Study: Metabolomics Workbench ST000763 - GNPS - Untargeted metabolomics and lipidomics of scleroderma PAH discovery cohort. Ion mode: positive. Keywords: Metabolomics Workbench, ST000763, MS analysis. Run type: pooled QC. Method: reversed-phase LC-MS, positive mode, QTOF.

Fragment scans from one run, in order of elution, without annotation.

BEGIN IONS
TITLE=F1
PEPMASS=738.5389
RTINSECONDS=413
119.088 1
129.060 1
171.114 1
203.176 1
280.301 1
287.238 1
293.284 1
298.306 1
361.272 30
378.275 22
452.307 1
484.278 3
580.533 1
597.519 11
720.526 1
738.541 100
END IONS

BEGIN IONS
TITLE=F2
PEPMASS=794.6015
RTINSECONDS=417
184.074 13
653.550 65
794.592 100
END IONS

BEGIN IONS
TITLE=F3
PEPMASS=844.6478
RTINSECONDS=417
184.074 20
784.495 2
785.537 2
786.598 100
END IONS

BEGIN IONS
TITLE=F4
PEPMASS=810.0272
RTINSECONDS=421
125.001 3
146.985 4
184.073 100
626.504 4
626.531 3
750.499 16
750.547 3
759.630 3
781.618 6
782.593 3
786.598 2
786.621 6
787.594 4
800.589 7
800.607 7
END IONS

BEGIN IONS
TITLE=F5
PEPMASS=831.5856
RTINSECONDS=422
184.073 9
185.080 1
445.322 1
502.320 1
506.350 2
506.376 2
528.280 1
528.343 5
528.381 2
562.324 1
563.331 1
603.521 6
629.542 1
648.561 4
689.441 6
744.555 1
744.578 1
744.607 1
772.553 2
772.586 2
772.623 1
773.628 14
787.592 1
791.480 1
812.616 2
831.590 100
END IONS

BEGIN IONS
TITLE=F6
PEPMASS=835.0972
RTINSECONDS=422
146.982 7
184.075 17
629.551 18
651.531 100
652.533 29
747.600 7
775.517 100
776.516 13
776.546 18
812.613 8
831.936 4
835.090 30
END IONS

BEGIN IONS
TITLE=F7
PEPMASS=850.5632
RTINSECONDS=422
162.958 1
184.074 12
185.079 1
546.324 1
667.536 1
762.575 2
762.607 2
763.601 24
768.563 1
768.594 4
790.505 7
791.467 3
791.501 9
791.544 1
794.580 2
794.608 5
794.634 1
850.573 100
END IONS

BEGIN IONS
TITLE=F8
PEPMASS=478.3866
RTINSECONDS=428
88.113 100
337.274 8
353.967 3
395.227 9
END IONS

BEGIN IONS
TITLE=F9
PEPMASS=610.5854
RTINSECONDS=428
59.064 16
264.270 3
310.247 2
311.262 4
312.266 5
313.266 6
337.279 3
338.283 12
339.270 3
534.534 4
573.473 4
574.507 2
575.492 94
593.502 17
610.586 100
END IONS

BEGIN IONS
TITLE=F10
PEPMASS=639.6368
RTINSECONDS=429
88.114 46
264.266 5
264.287 1
510.170 1
534.479 2
534.524 14
552.530 11
566.239 3
621.599 4
622.294 9
622.313 1
622.331 2
622.407 8
639.633 100
END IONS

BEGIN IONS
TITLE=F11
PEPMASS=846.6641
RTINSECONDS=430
184.074 15
788.615 100
END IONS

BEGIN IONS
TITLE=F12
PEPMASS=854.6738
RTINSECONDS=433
184.073 17
392.295 2
753.569 9
794.624 6
796.618 100
811.659 3
854.667 40
END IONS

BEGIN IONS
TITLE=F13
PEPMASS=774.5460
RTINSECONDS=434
164.010 2
184.073 83
185.076 12
186.078 2
307.300 2
633.523 11
651.516 2
731.492 22
756.629 2
774.542 100
END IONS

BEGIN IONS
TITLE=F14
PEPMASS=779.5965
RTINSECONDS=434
294.318 4
295.319 3
307.299 4
308.303 3
361.274 21
362.276 19
387.289 85
388.292 100
389.305 6
390.304 6
392.292 46
393.296 39
418.307 13
419.309 14
510.298 6
511.306 4
579.527 4
580.538 4
637.552 6
638.555 94
720.555 3
761.568 8
END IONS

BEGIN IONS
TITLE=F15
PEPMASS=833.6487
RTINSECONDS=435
650.582 15
774.574 23
833.645 100
END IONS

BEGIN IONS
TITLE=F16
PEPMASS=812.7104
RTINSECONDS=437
125.000 5
184.073 100
185.076 33
794.659 14
810.070 6
END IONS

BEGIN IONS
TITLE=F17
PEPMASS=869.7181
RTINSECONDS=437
184.073 28
782.565 4
784.581 5
784.639 3
810.529 2
811.586 3
811.660 100
812.608 4
813.620 25
END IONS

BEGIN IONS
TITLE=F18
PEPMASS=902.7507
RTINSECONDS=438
184.074 10
814.628 11
815.631 100
END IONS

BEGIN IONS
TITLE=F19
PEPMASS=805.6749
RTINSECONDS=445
184.074 16
185.076 1
413.266 1
414.274 1
622.489 1
622.612 1
664.573 1
746.482 1
746.603 3
747.607 4
749.528 1
773.654 1
774.659 1
795.629 1
796.638 1
805.670 100
END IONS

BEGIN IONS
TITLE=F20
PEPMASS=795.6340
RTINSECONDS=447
612.567 12
736.558 24
795.631 100
END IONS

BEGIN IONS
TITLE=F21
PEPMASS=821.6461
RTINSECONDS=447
638.582 12
762.574 22
763.605 1
821.646 100
END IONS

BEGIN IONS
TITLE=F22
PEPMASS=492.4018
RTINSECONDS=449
60.084 4
100.112 4
101.112 9
102.129 100
149.020 4
251.053 6
307.111 5
363.159 2
363.177 16
369.004 7
391.278 2
419.234 19
475.296 28
475.361 4
492.405 54
END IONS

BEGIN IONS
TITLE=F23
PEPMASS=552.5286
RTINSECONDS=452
56.055 3
252.265 18
264.271 90
266.283 9
282.281 23
328.077 5
460.376 31
496.264 19
516.499 6
516.511 12
517.536 3
534.517 100
534.538 23
534.562 3
552.523 41
END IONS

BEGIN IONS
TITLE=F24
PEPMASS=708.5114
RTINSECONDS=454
439.205 4
495.267 21
551.326 26
607.388 41
663.452 74
667.232 3
708.510 100
END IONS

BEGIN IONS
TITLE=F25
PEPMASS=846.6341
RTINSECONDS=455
184.074 19
185.077 2
787.556 10
787.662 6
788.668 100
846.630 71
END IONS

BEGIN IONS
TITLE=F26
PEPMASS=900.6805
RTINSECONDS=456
184.075 19
602.356 3
813.680 83
842.643 2
842.671 2
900.673 100
END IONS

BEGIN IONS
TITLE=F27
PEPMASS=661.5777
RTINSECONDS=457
203.183 4
269.232 5
270.231 4
287.236 7
288.239 7
313.269 2
337.276 5
338.275 4
339.290 36
340.293 42
361.273 6
362.278 7
626.520 100
644.533 53
END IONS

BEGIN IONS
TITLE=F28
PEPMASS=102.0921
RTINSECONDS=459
58.069 9
60.048 100
60.085 44
72.083 3
74.100 6
102.094 59
END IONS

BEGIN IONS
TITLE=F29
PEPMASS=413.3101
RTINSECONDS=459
162.946 13
189.021 5
222.022 10
236.233 4
301.145 39
404.300 55
404.317 7
413.309 100
END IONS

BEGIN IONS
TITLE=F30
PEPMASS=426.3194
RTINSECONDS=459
79.057 1
86.098 1
118.924 3
162.946 16
184.087 2
222.021 5
264.271 5
294.194 1
408.190 2
411.302 1
417.315 20
426.319 100
END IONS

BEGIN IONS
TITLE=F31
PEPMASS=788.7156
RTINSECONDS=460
125.001 4
184.074 100
185.077 32
770.661 12
786.154 5
END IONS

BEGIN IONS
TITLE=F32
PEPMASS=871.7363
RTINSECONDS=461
184.074 17
811.657 3
812.567 2
813.683 100
871.731 17
END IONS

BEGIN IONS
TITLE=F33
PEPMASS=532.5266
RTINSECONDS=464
55.021 2
57.071 2
89.009 3
89.059 6
115.023 7
143.018 35
151.096 19
161.027 3
329.215 48
333.308 3
474.257 2
515.360 7
515.417 100
532.531 36
END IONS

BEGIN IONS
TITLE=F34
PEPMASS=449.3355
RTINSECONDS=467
59.063 89
405.265 6
419.310 8
419.329 8
449.336 100
END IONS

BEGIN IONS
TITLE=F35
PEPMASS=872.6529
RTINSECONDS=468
184.073 17
185.077 2
689.583 4
813.573 19
813.684 6
814.685 100
872.648 100
END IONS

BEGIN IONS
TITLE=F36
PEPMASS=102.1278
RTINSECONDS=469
57.071 1
58.068 5
60.049 31
60.085 30
74.100 4
102.131 100
END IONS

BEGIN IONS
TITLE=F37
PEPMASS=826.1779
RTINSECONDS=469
124.996 4
184.075 100
185.079 13
262.249 3
646.605 23
652.582 8
652.609 15
654.628 10
776.586 27
777.594 41
778.590 3
778.602 13
779.611 22
801.663 9
802.679 9
808.650 14
808.679 41
813.660 30
813.695 20
814.653 14
814.683 44
814.723 14
815.698 60
815.747 3
816.681 25
816.709 16
821.166 3
END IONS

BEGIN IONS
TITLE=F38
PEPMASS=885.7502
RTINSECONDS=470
184.074 13
766.595 4
768.652 3
786.670 2
825.667 9
826.659 3
827.684 100
876.684 2
885.754 16
END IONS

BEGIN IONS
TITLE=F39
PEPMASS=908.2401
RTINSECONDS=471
184.073 1
223.063 2
266.999 3
281.049 6
297.075 2
297.094 1
341.017 11
355.071 19
371.102 20
371.132 1
429.093 6
430.343 1
445.123 12
490.357 4
503.105 3
519.118 1
521.117 2
823.623 1
823.675 5
837.675 2
850.641 8
850.669 21
850.715 1
908.230 100
END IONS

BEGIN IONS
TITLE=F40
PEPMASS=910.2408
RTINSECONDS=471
184.076 3
223.061 3
281.054 6
283.048 4
341.023 4
342.024 3
355.064 7
355.081 5
356.070 8
357.067 10
371.111 4
372.109 5
373.091 7
431.084 7
445.116 2
445.124 8
446.110 5
447.114 4
810.682 3
823.672 7
824.681 9
825.682 6
851.669 10
851.683 12
852.670 32
852.694 19
880.136 7
910.232 100
END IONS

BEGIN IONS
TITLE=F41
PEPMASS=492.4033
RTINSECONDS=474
101.074 2
101.112 9
102.130 100
149.023 3
251.044 3
251.061 4
307.111 13
363.179 32
409.251 14
419.247 15
419.264 5
462.311 3
475.174 5
475.295 33
492.396 52
END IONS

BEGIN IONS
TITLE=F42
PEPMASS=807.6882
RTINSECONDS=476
184.075 2
387.287 1
388.289 1
420.326 1
421.327 1
447.341 1
594.614 1
624.504 1
624.625 5
666.594 1
748.618 16
807.685 100
END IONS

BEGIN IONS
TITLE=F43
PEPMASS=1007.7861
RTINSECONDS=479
413.266 70
617.510 100
1007.783 58
END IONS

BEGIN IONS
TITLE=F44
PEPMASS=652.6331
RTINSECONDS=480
59.065 3
263.236 18
319.266 2
337.276 5
353.271 8
355.283 100
355.322 5
379.284 79
381.295 6
381.329 2
407.310 27
435.344 35
519.434 23
547.474 31
575.506 47
576.569 5
616.590 3
617.551 50
634.604 4
634.644 3
635.571 8
643.516 8
652.625 47
END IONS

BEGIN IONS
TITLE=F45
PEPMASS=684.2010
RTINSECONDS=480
147.066 2
207.031 3
221.085 6
223.065 1
266.998 3
281.050 4
295.102 1
324.983 1
341.017 24
355.069 13
400.985 3
429.089 34
445.123 1
475.000 1
489.056 1
682.021 1
684.201 100
END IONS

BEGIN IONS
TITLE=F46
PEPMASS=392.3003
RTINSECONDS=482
57.073 2
71.089 3
121.030 3
149.024 100
150.027 45
167.035 12
168.039 6
279.159 3
280.163 7
END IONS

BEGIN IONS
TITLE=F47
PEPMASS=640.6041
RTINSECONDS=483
339.289 8
340.292 15
341.297 10
603.536 2
604.535 2
605.540 100
623.550 4
END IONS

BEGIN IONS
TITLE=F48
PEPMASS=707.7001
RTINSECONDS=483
59.062 2
88.113 28
250.249 1
262.257 5
280.256 1
369.352 1
572.578 1
584.567 3
602.557 2
602.589 13
620.594 9
707.697 100
END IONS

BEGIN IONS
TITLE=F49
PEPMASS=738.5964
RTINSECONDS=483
118.085 3
161.129 2
282.288 2
348.337 2
359.263 2
361.275 2
369.350 40
371.355 2
439.298 3
439.341 2
465.327 2
465.352 2
467.372 3
549.500 3
551.484 3
577.504 2
577.525 5
579.519 3
580.535 10
587.491 5
675.467 4
678.471 5
683.466 3
685.558 2
703.562 13
721.552 4
736.240 2
738.599 100
END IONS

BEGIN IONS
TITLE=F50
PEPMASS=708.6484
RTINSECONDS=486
88.114 80
369.351 7
495.273 20
551.327 23
593.512 13
593.536 2
603.586 4
607.360 10
607.386 17
663.455 43
663.480 7
667.229 9
673.547 12
691.487 7
708.643 100
END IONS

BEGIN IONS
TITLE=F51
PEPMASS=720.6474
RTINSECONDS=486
59.066 6
100.113 26
184.073 4
313.158 6
321.205 4
335.215 2
369.350 22
579.535 63
605.526 5
660.490 4
660.510 4
703.563 3
720.643 100
END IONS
